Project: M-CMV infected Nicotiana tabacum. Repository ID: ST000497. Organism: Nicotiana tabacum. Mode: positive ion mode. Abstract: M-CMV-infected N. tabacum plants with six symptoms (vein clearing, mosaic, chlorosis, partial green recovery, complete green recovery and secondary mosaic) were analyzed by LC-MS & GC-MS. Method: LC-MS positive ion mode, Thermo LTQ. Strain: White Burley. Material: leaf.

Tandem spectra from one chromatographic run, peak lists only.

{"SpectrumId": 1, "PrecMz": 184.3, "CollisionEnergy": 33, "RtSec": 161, "data": [[108.9, 12], [110.0, 100], [166.0, 5], [167.0, 38]]}

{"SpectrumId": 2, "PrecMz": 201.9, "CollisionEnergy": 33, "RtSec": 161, "data": [[102.0, 4], [145.0, 7], [155.0, 10], [155.9, 9], [159.0, 4], [166.1, 11], [167.1, 12], [169.0, 20], [170.1, 5], [173.1, 8], [174.1, 7], [183.2, 74], [184.2, 100], [185.1, 90]]}

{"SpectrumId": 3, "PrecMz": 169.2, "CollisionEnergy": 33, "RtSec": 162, "data": [[141.1, 6], [150.1, 27], [151.0, 100]]}

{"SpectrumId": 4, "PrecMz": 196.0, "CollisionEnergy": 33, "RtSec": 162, "data": [[163.2, 14], [163.9, 100], [178.0, 4], [181.8, 6]]}

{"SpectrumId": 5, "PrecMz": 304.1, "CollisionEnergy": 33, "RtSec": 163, "data": [[199.1, 20], [286.4, 27], [287.0, 100]]}

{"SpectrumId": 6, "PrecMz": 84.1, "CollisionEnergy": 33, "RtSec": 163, "data": [[83.1, 4], [83.9, 100]]}

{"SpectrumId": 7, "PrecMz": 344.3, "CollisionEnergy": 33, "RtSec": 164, "data": [[327.2, 100]]}

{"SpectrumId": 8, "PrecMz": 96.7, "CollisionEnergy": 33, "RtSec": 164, "data": [[95.9, 67], [96.8, 100]]}

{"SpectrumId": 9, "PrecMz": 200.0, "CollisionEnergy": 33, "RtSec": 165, "data": [[154.0, 100], [183.0, 11]]}

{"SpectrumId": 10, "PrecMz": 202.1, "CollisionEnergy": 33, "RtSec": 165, "data": [[154.2, 9], [155.2, 37], [156.0, 100], [184.0, 4], [185.0, 13]]}

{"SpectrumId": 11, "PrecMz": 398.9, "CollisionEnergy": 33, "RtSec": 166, "data": [[154.0, 15], [199.9, 100]]}

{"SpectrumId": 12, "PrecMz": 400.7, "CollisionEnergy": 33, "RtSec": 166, "data": [[154.1, 11], [154.9, 9], [200.0, 100], [201.2, 83]]}
